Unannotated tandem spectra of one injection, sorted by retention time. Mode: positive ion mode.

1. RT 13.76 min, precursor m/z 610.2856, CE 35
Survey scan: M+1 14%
174.118/30 195.009/113 196.184/47 236.192/65 365.217/59 366.258/97
368.198/49 369.255/83 381.277/31 397.266/446 398.257/999 436.300/78
437.281/126 448.229/393 449.239/942 578.237/302 592.295/44 593.323/52

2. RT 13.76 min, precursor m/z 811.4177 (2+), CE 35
666.239/137 679.837/71 680.525/500 722.771/105 723.491/56 727.987/53
736.801/999 737.591/213 788.387/195 789.127/63 793.664/106 802.159/45
1065.498/44 1066.542/53 1164.586/79 1165.549/195 1166.537/36 1222.561/83

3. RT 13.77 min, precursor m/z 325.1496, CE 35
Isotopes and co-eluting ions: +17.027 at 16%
212.163/22 268.165/419 269.245/999 278.952/23 282.090/23 288.910/40
307.140/55 308.144/22 316.370/37

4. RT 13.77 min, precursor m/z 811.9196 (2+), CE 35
666.148/52 666.848/91 680.165/196 680.812/425 681.477/124 723.289/140
736.707/336 737.422/999 738.516/59 789.073/253 794.577/78 1066.469/55
1067.475/69 1164.449/53 1165.501/129 1166.485/165 1222.670/52 1223.567/61

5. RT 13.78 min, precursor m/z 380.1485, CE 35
234.178/80 251.063/147 311.932/999

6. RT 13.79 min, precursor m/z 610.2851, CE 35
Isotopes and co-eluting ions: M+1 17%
195.109/138 196.158/63 236.243/80 237.255/46 365.184/72 366.192/114
368.237/67 369.255/93 397.264/376 398.239/999 436.199/50 437.203/130
448.242/491 449.238/902 577.634/42 578.278/339 592.286/50 593.331/32

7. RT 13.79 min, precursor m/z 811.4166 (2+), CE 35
666.283/122 680.250/470 681.037/155 722.825/111 723.657/39 727.835/34
736.834/999 737.537/256 788.508/191 793.661/80 801.906/38 995.533/44
1065.385/39 1066.469/72 1164.428/82 1165.519/172 1166.446/67 1222.564/85

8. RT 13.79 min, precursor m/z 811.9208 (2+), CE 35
666.083/68 666.960/106 680.158/169 680.957/380 723.268/154 736.648/302
737.559/999 788.846/149 789.492/72 794.037/103 802.673/67 1066.421/47
1067.406/54 1164.504/61 1165.497/102 1166.473/135 1222.641/45 1223.667/55

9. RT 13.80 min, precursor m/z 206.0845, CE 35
117.095/551 122.105/906 160.085/62 165.090/33 188.062/999 188.965/991

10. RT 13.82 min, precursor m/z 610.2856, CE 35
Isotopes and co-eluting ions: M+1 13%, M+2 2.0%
195.124/131 196.116/66 236.231/66 237.271/38 365.222/69 366.266/121
368.256/54 369.217/103 397.171/396 398.262/907 436.161/61 437.233/116
448.176/396 449.206/999 577.575/40 578.328/273 592.254/41 593.320/37

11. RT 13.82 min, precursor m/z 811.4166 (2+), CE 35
666.263/139 680.407/619 722.817/130 723.546/46 728.186/75 736.767/999
737.458/290 788.516/237 793.753/115 802.176/66 995.535/52 1065.394/45
1066.531/70 1164.659/89 1165.544/127 1166.514/59 1221.489/35 1222.523/81

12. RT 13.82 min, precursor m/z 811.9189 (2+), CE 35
666.171/64 666.931/126 680.187/185 680.930/448 723.298/122 728.558/76
736.641/313 737.442/999 789.018/175 793.646/44 794.434/98 802.738/53
1066.474/50 1067.412/56 1164.497/45 1165.528/110 1166.510/173 1222.690/49

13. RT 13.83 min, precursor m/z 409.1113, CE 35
169.158/146 230.255/93 247.103/999 289.248/380 325.292/193 333.210/78
334.363/407 349.285/135 351.075/139 363.166/119 370.261/96 372.285/100
373.237/706 373.838/105 391.139/633 392.187/83 399.775/640 400.468/173

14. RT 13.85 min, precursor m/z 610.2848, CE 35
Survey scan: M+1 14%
174.172/42 195.094/167 196.097/55 224.141/44 236.203/56 365.282/83
366.205/115 368.170/57 369.264/99 397.244/543 398.284/999 435.340/51
436.323/67 437.313/123 448.220/469 449.242/963 578.354/342 592.337/40

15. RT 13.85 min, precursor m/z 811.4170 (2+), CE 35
666.328/120 680.277/412 680.968/125 722.993/134 728.039/47 736.986/999
788.318/143 788.988/62 793.690/89 802.112/37 995.381/38 1065.533/33
1066.474/71 1164.561/73 1165.518/143 1166.495/61 1221.504/33 1222.566/70

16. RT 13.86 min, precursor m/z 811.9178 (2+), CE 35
666.097/65 667.123/113 680.174/230 680.941/474 722.711/53 723.518/130
728.468/56 736.806/459 737.510/999 788.952/264 794.133/136 1066.480/57
1067.492/51 1164.536/60 1165.530/123 1166.505/144 1222.495/57 1223.500/77

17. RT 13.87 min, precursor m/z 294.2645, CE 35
173.117/26 249.054/999 276.271/25

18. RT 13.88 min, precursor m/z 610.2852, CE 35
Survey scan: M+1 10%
195.068/130 196.192/58 236.241/60 237.223/36 337.321/23 365.330/67
366.241/119 368.189/60 369.262/83 397.181/373 398.239/877 436.107/69
437.191/130 448.194/452 449.185/999 578.235/361 592.185/23 593.245/21

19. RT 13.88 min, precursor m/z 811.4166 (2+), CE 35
666.237/156 666.943/41 680.266/504 681.082/98 722.763/130 723.525/57
728.133/77 736.773/999 737.567/328 788.559/216 793.649/86 802.382/44
995.432/38 1066.439/80 1164.668/95 1165.579/186 1166.654/45 1222.569/74

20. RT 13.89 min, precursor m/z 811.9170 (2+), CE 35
666.130/54 666.972/88 680.109/206 680.938/507 722.843/63 723.532/110
736.788/488 737.518/999 788.815/181 789.465/62 794.061/151 802.648/70
1066.495/58 1067.485/57 1164.520/56 1165.566/106 1166.516/157 1223.524/71

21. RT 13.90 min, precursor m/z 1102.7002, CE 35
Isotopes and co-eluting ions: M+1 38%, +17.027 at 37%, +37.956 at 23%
339.209/46 391.182/49 485.293/111 486.270/123 504.292/49 599.500/43
607.273/73 608.289/116 647.357/124 648.296/218 665.253/571 666.298/999
892.412/116 893.395/73 971.236/72 989.369/73 1044.389/260 1084.554/453

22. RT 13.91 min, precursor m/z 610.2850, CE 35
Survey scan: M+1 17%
195.092/171 196.201/52 236.246/62 237.292/32 365.223/80 366.331/142
368.255/43 369.150/90 397.239/502 398.244/937 435.195/36 436.212/76
437.186/114 448.203/540 449.287/999 577.670/60 578.278/301 592.360/38

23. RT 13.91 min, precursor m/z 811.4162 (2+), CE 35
665.727/25 666.512/108 680.226/334 680.979/134 722.932/155 728.110/46
736.896/999 737.919/40 788.554/147 793.595/74 802.092/34 1065.480/37
1066.500/58 1164.565/68 1165.519/143 1166.538/54 1222.462/58 1223.490/27

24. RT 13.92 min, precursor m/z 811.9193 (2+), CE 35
666.195/74 666.838/69 680.223/260 680.959/430 723.479/143 736.734/383
737.487/999 788.847/235 789.543/52 793.697/57 794.505/58 1066.433/68
1067.465/64 1164.519/70 1165.542/120 1166.512/160 1167.638/40 1223.541/85

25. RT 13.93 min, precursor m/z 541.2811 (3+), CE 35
491.362/134 497.823/22 509.673/83 525.807/56 582.861/29 680.045/43
736.540/999 737.413/35

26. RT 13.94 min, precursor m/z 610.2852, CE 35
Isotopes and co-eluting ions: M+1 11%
195.172/135 196.094/48 236.146/64 237.208/43 365.200/69 366.328/118
368.255/57 369.185/85 397.200/400 398.201/988 435.193/25 436.115/73
437.217/100 448.165/417 449.184/999 578.178/369 592.319/44 593.345/26

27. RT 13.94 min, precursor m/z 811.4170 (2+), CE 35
666.181/119 667.039/40 680.261/473 680.991/145 723.018/142 728.159/68
736.899/999 737.847/53 788.480/230 793.694/103 794.368/31 1065.446/40
1066.455/65 1164.562/62 1165.474/166 1166.534/63 1221.469/30 1222.595/98

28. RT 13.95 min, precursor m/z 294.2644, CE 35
173.064/38 249.174/999

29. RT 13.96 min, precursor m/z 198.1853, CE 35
67.070/246 81.079/999 107.029/852 110.099/87 111.120/711 114.123/747
121.096/768 128.166/329 137.954/109 142.140/137 152.179/69 156.088/214
170.145/176 178.066/133 180.079/821 181.202/90 186.864/150 189.065/77

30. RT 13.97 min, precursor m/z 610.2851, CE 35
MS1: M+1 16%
174.144/41 195.067/140 196.127/70 236.191/56 237.293/42 365.379/97
366.333/154 368.410/49 369.330/98 397.260/523 398.246/999 436.341/80
437.272/116 448.179/501 449.202/989 578.189/373 592.317/31 593.267/31

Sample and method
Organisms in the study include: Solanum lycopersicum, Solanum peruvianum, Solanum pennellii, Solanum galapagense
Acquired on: LTQ-FT (Thermo Fisher Scientific)
Run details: tissue: fruit; cultivar: Micro-Tom; organism: Solanum lycopersicum
Data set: Comparison of fruit metabolites among tomato varieties 2
